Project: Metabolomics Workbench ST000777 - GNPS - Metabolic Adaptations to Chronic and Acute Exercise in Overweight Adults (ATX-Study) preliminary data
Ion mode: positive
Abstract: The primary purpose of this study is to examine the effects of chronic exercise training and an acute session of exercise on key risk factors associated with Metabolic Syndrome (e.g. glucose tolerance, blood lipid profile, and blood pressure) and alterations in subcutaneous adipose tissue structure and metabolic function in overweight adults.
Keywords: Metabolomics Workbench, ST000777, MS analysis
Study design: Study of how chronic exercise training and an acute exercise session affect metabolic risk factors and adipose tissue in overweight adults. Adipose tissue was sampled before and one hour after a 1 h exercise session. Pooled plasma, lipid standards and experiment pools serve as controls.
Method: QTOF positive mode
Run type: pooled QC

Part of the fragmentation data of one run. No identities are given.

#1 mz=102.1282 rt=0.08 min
|peak_mz|intensity [%]|
|---:|---:|
|58.0644|3|
|60.0440|100|
|60.0805|63|

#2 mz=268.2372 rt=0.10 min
|peak_mz|intensity [%]|
|---:|---:|
|73.0305|28|
|89.0575|22|
|143.1549|40|
|152.1106|25|
|167.1574|28|
|195.1182|51|
|209.1625|37|
|223.1178|65|
|251.1107|72|
|268.2367|100|

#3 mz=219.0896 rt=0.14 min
|peak_mz|intensity [%]|
|---:|---:|
|54.9859|6|
|71.9510|3|
|98.9709|100|
|116.9771|4|
|157.0479|5|
|158.9880|31|
|159.0240|61|
|159.0610|2|

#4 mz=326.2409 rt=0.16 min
|peak_mz|intensity [%]|
|---:|---:|
|73.0276|41|
|88.1136|100|
|159.1203|20|
|175.1001|21|
|266.0309|39|
|308.1902|47|
|309.1139|28|
|309.2111|89|
|326.2383|87|

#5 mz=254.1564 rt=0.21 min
|peak_mz|intensity [%]|
|---:|---:|
|73.0290|11|
|87.0413|39|
|131.0273|6|
|131.0645|6|
|212.0916|19|
|219.0715|33|
|219.1122|100|
|237.0856|30|

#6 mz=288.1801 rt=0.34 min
|peak_mz|intensity [%]|
|---:|---:|
|62.9835|16|
|88.1139|32|
|123.9454|40|
|153.0921|20|
|187.0019|56|
|199.1326|100|
|205.9776|41|
|206.0627|23|
|271.1432|34|
|271.1622|61|

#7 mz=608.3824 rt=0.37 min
|peak_mz|intensity [%]|
|---:|---:|
|284.9669|14|
|361.0081|20|
|361.9559|14|
|362.0011|16|
|444.0202|14|
|526.0153|15|
|526.2184|19|
|548.0554|14|
|591.3569|20|
|608.3788|100|

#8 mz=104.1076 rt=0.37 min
|peak_mz|intensity [%]|
|---:|---:|
|58.0650|15|
|59.0750|2|
|60.0801|26|
|88.0720|1|
|104.1040|100|

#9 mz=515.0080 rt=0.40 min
|peak_mz|intensity [%]|
|---:|---:|
|186.9913|51|
|187.0042|8|
|268.9984|100|
|284.9624|25|
|432.9931|55|
|433.0170|47|

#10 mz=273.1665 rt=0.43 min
|peak_mz|intensity [%]|
|---:|---:|
|182.1011|5|
|210.9612|1|
|273.1657|100|

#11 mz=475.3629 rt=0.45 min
|peak_mz|intensity [%]|
|---:|---:|
|88.0762|2|
|88.1134|16|
|89.1150|3|
|100.1123|4|
|302.1809|2|
|376.2579|55|
|475.3623|100|

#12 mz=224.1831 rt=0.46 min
|peak_mz|intensity [%]|
|---:|---:|
|59.0548|5|
|73.0674|28|
|128.0625|13|
|129.0683|8|
|131.1052|23|
|150.0214|12|
|171.1159|9|
|189.1527|3|
|206.1238|7|
|207.1584|100|

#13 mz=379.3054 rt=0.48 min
|peak_mz|intensity [%]|
|---:|---:|
|88.1172|7|
|154.9336|14|
|198.9604|16|
|214.9521|100|
|256.9626|12|
|258.9433|20|
|319.0074|31|
|319.0291|13|
|362.2324|9|
|379.3073|81|

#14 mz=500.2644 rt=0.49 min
|peak_mz|intensity [%]|
|---:|---:|
|105.0676|6|
|114.0923|42|
|121.0728|6|
|125.1167|13|
|233.1715|9|
|387.1890|100|
|483.3535|25|
|483.3737|12|

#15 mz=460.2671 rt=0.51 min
|peak_mz|intensity [%]|
|---:|---:|
|74.0986|7|
|119.0851|15|
|135.0767|4|
|415.1958|6|
|415.2138|19|
|460.2696|100|

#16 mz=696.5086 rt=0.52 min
|peak_mz|intensity [%]|
|---:|---:|
|248.1702|10|
|310.2194|5|
|310.2368|5|
|321.2544|100|
|398.2489|9|
|407.9002|4|
|409.1454|5|
|409.1645|11|
|410.1710|9|
|696.5117|46|

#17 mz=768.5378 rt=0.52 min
|peak_mz|intensity [%]|
|---:|---:|
|376.2595|100|
|393.2867|54|
|751.5103|12|
|768.5367|17|

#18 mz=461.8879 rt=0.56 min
|peak_mz|intensity [%]|
|---:|---:|
|119.0870|21|
|120.0876|10|
|135.0789|3|
|416.2036|100|
|416.2326|7|
|417.2209|15|

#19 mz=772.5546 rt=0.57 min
|peak_mz|intensity [%]|
|---:|---:|
|376.2589|25|
|377.2660|68|
|378.2636|100|
|379.2678|69|
|394.2890|28|
|395.2882|56|
|396.3005|33|
|397.3083|29|
|755.5143|30|
|772.5458|76|

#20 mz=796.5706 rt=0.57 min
|peak_mz|intensity [%]|
|---:|---:|
|376.2574|9|
|409.1625|98|
|410.1653|100|
|421.3156|23|
|796.5699|2|

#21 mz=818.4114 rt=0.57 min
|peak_mz|intensity [%]|
|---:|---:|
|119.0852|9|
|135.0805|3|
|267.1255|2|
|281.1387|3|
|387.1788|30|
|404.2081|16|
|415.2100|100|
|432.2360|52|
|818.4092|35|

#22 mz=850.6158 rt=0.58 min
|peak_mz|intensity [%]|
|---:|---:|
|376.2601|14|
|414.2042|3|
|414.2234|2|
|415.2078|2|
|475.2273|2|
|475.3635|100|
|790.4279|4|
|790.4653|10|
|850.6100|16|

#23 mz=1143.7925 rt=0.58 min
|peak_mz|intensity [%]|
|---:|---:|
|376.2591|70|
|393.2852|100|
|751.5091|30|
|768.5347|74|
|1143.7877|20|

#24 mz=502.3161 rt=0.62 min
|peak_mz|intensity [%]|
|---:|---:|
|88.0746|13|
|88.1127|27|
|119.0834|5|
|502.3137|100|

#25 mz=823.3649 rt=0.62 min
|peak_mz|intensity [%]|
|---:|---:|
|409.1615|23|
|437.1931|100|
|823.3672|27|

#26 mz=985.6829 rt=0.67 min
|peak_mz|intensity [%]|
|---:|---:|
|235.1806|100|
|610.4326|90|
|985.6857|32|

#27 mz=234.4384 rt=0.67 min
|peak_mz|intensity [%]|
|---:|---:|
|86.1004|40|
|113.0663|6|
|113.9483|14|
|147.0882|10|
|155.0732|30|
|173.0775|14|
|199.1044|8|
|217.1091|100|

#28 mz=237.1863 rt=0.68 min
|peak_mz|intensity [%]|
|---:|---:|
|58.0666|2|
|86.0975|19|
|87.1005|17|
|88.1033|5|
|98.9741|2|
|159.0324|1|
|237.1866|100|

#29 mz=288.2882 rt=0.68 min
|peak_mz|intensity [%]|
|---:|---:|
|123.1151|7|
|135.1142|6|
|207.2113|10|
|217.1957|12|
|225.2235|4|
|235.2075|16|
|247.1700|5|
|253.2159|100|
|271.2261|37|
|288.2878|56|

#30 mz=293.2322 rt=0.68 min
|peak_mz|intensity [%]|
|---:|---:|
|86.0979|16|
|235.1810|100|
|293.2335|5|
